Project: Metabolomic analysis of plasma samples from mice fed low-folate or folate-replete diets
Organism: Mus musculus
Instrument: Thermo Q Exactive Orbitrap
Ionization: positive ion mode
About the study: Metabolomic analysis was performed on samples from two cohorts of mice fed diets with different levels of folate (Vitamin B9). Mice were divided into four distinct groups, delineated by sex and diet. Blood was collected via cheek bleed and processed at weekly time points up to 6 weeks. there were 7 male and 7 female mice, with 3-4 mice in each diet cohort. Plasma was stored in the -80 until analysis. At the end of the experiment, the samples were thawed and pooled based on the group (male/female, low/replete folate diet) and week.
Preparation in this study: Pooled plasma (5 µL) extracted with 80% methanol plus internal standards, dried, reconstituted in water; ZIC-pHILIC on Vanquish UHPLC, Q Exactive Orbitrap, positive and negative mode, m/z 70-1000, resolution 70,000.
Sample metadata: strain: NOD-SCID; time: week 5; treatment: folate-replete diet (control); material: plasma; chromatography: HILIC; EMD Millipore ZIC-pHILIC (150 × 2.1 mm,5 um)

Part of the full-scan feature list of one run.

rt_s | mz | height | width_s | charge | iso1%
822 | 337.169 | 8.5e4 | 18 | - | -
822 | 112.076 | 5.7e4 | 17 | - | -
822 | 273.068 | 5.1e4 | 11 | - | -
823 | 359.164 | 1.9e5 | 18 | - | -
823 | 358.200 | 1.7e5 | 27 | - | -
823 | 85.084 | 8.2e4 | 21 | - | -
823 | 135.061 | 7.6e4 | 6 | - | -
823 | 90.095 | 7.5e4 | 21 | - | -
823 | 154.123 | 6.1e4 | 17 | - | -
823 | 249.067 | 6.0e4 | 24 | - | -
824 | 231.069 | 1.8e5 | 28 | - | -
824 | 207.051 | 1.0e5 | 24 | - | -
825 | 209.075 | 1.6e5 | 24 | - | -
825 | 199.091 | 6.8e4 | 19 | - | -
825 | 147.160 | 6.3e4 | 16 | - | -
825 | 126.055 | 5.5e4 | 39 | - | -
827 | 128.071 | 7.7e4 | 52 | - | -
828 | 135.097 | 1.6e5 | 40 | - | -
828 | 177.109 | 8.2e4 | 23 | - | -
828 | 195.123 | 6.5e4 | 30 | - | -
828 | 759.571 | 6.0e4 | 18 | - | -
829 | 144.066 | 8.0e4 | 70 | - | -
829 | 758.567 | 7.1e4 | 15 | - | -
830 | 225.052 | 5.4e4 | 22 | - | -
832 | 375.937 | 6.6e4 | 10 | - | -
833 | 853.432 | 3.0e5 | 13 | - | -
833 | 803.584 | 1.1e5 | 27 | - | -
833 | 918.595 | 9.6e4 | 7 | - | -
833 | 868.510 | 6.2e4 | 8 | - | -
834 | 135.107 | 1.8e5 | 44 | - | -
835 | 853.620 | 2.4e5 | 8 | - | -
835 | 758.773 | 1.5e5 | 22 | - | -
835 | 980.846 | 7.9e4 | 8 | - | -
836 | 910.328 | 3.7e5 | 15 | - | -
836 | 975.494 | 2.4e5 | 15 | - | -
836 | 803.525 | 2.1e5 | 22 | - | -
836 | 803.643 | 1.2e5 | 18 | - | -
836 | 212.105 | 9.2e4 | 5 | - | -
836 | 278.903 | 7.9e4 | 25 | - | -
836 | 151.112 | 6.3e4 | 47 | - | -
838 | 910.394 | 3.2e5 | 11 | - | -
838 | 975.206 | 2.8e5 | 15 | - | -
838 | 975.136 | 2.6e5 | 12 | - | -
838 | 860.929 | 9.1e4 | 13 | - | -
839 | 853.494 | 4.0e5 | 10 | - | -
839 | 910.194 | 2.7e5 | 21 | - | -
839 | 975.423 | 2.6e5 | 23 | - | -
839 | 135.106 | 1.7e5 | 68 | - | -
839 | 853.244 | 1.6e5 | 15 | - | -
839 | 113.071 | 5.6e4 | 25 | - | -
840 | 853.684 | 2.9e5 | 5 | - | -
840 | 853.305 | 2.9e5 | 5 | - | -
840 | 853.369 | 2.7e5 | 8 | - | -
840 | 803.231 | 1.7e5 | 27 | - | -
840 | 80.049 | 9.6e4 | 196 | - | -
840 | 162.076 | 7.7e4 | 75 | - | -
841 | 910.128 | 2.8e5 | 14 | 3 | 123
841 | 803.467 | 2.5e5 | 17 | - | -
841 | 975.280 | 2.3e5 | 11 | - | -
841 | 915.658 | 1.1e5 | 12 | - | -
841 | 220.925 | 7.9e4 | 92 | - | -
841 | 186.124 | 6.1e4 | 23 | - | -
842 | 853.557 | 3.6e5 | 17 | - | -
842 | 853.807 | 1.3e5 | 17 | - | -
842 | 405.199 | 7.5e4 | 25 | - | -
842 | 189.113 | 7.1e4 | 36 | - | -
844 | 853.745 | 2.1e5 | 7 | - | -
844 | 803.173 | 1.5e5 | 11 | - | -
844 | 758.662 | 1.1e5 | 16 | - | -
844 | 141.051 | 6.5e4 | 17 | - | -
845 | 910.527 | 2.3e5 | 24 | - | -
845 | 975.349 | 2.2e5 | 21 | - | -
845 | 910.594 | 1.7e5 | 16 | - | -
845 | 975.635 | 1.4e5 | 11 | - | -
845 | 175.090 | 7.4e4 | 68 | - | -
846 | 803.409 | 3.2e5 | 11 | - | -
846 | 803.288 | 3.1e5 | 12 | - | -
846 | 803.348 | 3.1e5 | 19 | - | -
846 | 910.061 | 1.9e5 | 16 | - | -
846 | 781.912 | 1.3e5 | 13 | - | -
846 | 758.607 | 1.2e5 | 11 | - | -
846 | 121.966 | 5.7e4 | 24 | - | -
847 | 175.180 | 1.9e5 | 22 | - | -
847 | 157.108 | 1.3e5 | 25 | - | -
848 | 179.090 | 1.7e5 | 16 | - | -
848 | 135.144 | 7.4e4 | 34 | - | -
848 | 220.182 | 6.5e4 | 23 | - | -
850 | 219.083 | 4.8e5 | 18 | - | -
850 | 910.262 | 4.2e5 | 24 | - | -
850 | 116.071 | 4.1e5 | 27 | - | -
850 | 70.065 | 2.2e5 | 25 | - | -
850 | 135.096 | 1.6e5 | 11 | - | -
850 | 237.081 | 9.0e4 | 12 | - | -
850 | 229.091 | 8.0e4 | 11 | - | -
850 | 371.212 | 8.0e4 | 10 | - | -
850 | 151.112 | 7.1e4 | 42 | - | -
850 | 180.074 | 6.5e4 | 11 | - | -
851 | 386.206 | 3.5e5 | 21 | - | -
851 | 853.244 | 1.2e5 | 5 | - | -
851 | 235.057 | 1.1e5 | 17 | - | -
851 | 184.130 | 1.1e5 | 18 | - | -
851 | 167.104 | 8.2e4 | 19 | - | -
851 | 121.028 | 6.8e4 | 36 | - | -
851 | 802.522 | 5.6e4 | 11 | - | -
852 | 915.724 | 1.6e5 | 18 | - | -
852 | 207.109 | 1.2e5 | 19 | - | -
852 | 175.132 | 8.2e4 | 17 | - | -
852 | 213.075 | 7.2e4 | 14 | - | -
852 | 161.096 | 5.7e4 | 10 | - | -
852 | 125.090 | 5.6e4 | 18 | - | -
853 | 175.125 | 2.9e5 | 18 | - | -
853 | 975.063 | 2.0e5 | 18 | 2 | 89
853 | 238.115 | 1.1e5 | 19 | - | -
853 | 391.052 | 6.4e4 | 12 | - | -
855 | 184.124 | 3.5e5 | 22 | - | -
855 | 175.113 | 2.6e5 | 12 | - | -
855 | 253.096 | 1.1e5 | 22 | - | -
856 | 175.112 | 3.4e5 | 23 | - | -
857 | 113.071 | 7.9e4 | 35 | - | -
858 | 212.105 | 9.3e4 | 12 | - | -
858 | 331.002 | 7.1e4 | 21 | - | -
859 | 975.347 | 1.1e5 | 5 | - | -
859 | 175.106 | 6.2e4 | 11 | - | -
859 | 452.321 | 5.4e4 | 8 | - | -
861 | 823.065 | 9.6e4 | 10 | - | -
861 | 175.090 | 7.7e4 | 56 | - | -
861 | 82.014 | 7.3e4 | 105 | - | -
861 | 198.001 | 6.8e4 | 24 | - | -
861 | 135.109 | 6.2e4 | 16 | - | -
861 | 151.097 | 5.8e4 | 23 | - | -
862 | 249.185 | 9.2e4 | 42 | - | -
862 | 212.106 | 9.0e4 | 5 | - | -
862 | 910.394 | 8.7e4 | 10 | - | -
863 | 251.047 | 6.6e4 | 41 | - | -
864 | 153.132 | 6.3e4 | 16 | - | -
864 | 202.922 | 5.7e4 | 13 | - | -
865 | 868.511 | 1.3e5 | 16 | - | -
865 | 121.028 | 6.2e4 | 13 | - | -
865 | 161.096 | 6.2e4 | 6 | - | -
865 | 162.929 | 5.6e4 | 18 | - | -
867 | 212.105 | 8.9e4 | 10 | - | -
870 | 744.586 | 1.3e5 | 8 | - | -
870 | 141.051 | 8.3e4 | 58 | - | -
871 | 212.084 | 1.0e5 | 54 | - | -
871 | 822.905 | 8.0e4 | 10 | - | -
871 | 234.918 | 5.9e4 | 29 | - | -
873 | 910.126 | 8.5e4 | 15 | - | -
875 | 189.135 | 2.8e5 | 19 | - | -
879 | 803.171 | 1.6e5 | 7 | - | -
879 | 116.115 | 7.4e4 | 29 | - | -
879 | 331.002 | 6.3e4 | 8 | - | -
879 | 845.048 | 6.0e4 | 12 | - | -
879 | 313.983 | 5.8e4 | 10 | - | -
880 | 135.096 | 1.7e5 | 47 | - | -
880 | 130.159 | 6.5e4 | 11 | - | -
881 | 244.933 | 8.1e4 | 58 | - | -
881 | 218.936 | 6.9e4 | 25 | - | -
882 | 781.713 | 9.3e4 | 17 | - | -
885 | 135.107 | 1.7e5 | 85 | - | -
885 | 212.105 | 1.3e5 | 29 | - | -
886 | 166.144 | 5.1e4 | 15 | - | -
887 | 153.132 | 6.5e4 | 15 | - | -
888 | 226.180 | 8.1e4 | 64 | - | -
888 | 162.929 | 7.9e4 | 5 | - | -
888 | 420.332 | 7.5e4 | 19 | - | -
888 | 251.000 | 6.7e4 | 19 | - | -
890 | 781.760 | 7.8e4 | 6 | - | -
890 | 195.123 | 6.2e4 | 8 | - | -
892 | 212.085 | 1.6e5 | 34 | - | -
892 | 166.975 | 5.9e4 | 13 | - | -
893 | 116.115 | 7.0e4 | 10 | - | -
894 | 434.334 | 9.9e4 | 81 | - | -
894 | 963.948 | 6.9e4 | 16 | - | -
897 | 396.915 | 2.0e5 | 159 | - | -
897 | 135.097 | 1.7e5 | 41 | - | -
897 | 163.075 | 8.3e4 | 11 | - | -
897 | 164.930 | 8.0e4 | 108 | - | -
897 | 151.096 | 6.5e4 | 16 | - | -
897 | 781.860 | 6.3e4 | 6 | - | -
897 | 173.117 | 6.2e4 | 19 | - | -
898 | 304.899 | 1.7e5 | 208 | - | -
898 | 121.966 | 8.1e4 | 64 | - | -
898 | 162.929 | 6.1e4 | 25 | - | -
899 | 167.034 | 6.3e4 | 7 | - | -
899 | 97.040 | 5.4e4 | 11 | - | -
901 | 97.991 | 1.2e5 | 252 | - | -
902 | 218.936 | 7.3e4 | 10 | - | -
902 | 161.096 | 6.8e4 | 6 | - | -
903 | 910.326 | 1.1e5 | 11 | - | -
903 | 136.076 | 7.9e4 | 145 | - | -
904 | 674.231 | 1.4e5 | 96 | - | -
907 | 144.066 | 1.1e5 | 227 | - | -
907 | 121.028 | 7.4e4 | 57 | - | -
908 | 138.055 | 2.6e5 | 108 | - | -
908 | 212.105 | 1.6e5 | 25 | - | -
908 | 744.679 | 1.0e5 | 21 | - | -
909 | 190.050 | 7.4e4 | 29 | - | -
910 | 823.065 | 1.0e5 | 6 | - | -
910 | 378.901 | 6.7e4 | 44 | - | -
910 | 257.967 | 6.0e4 | 13 | - | -
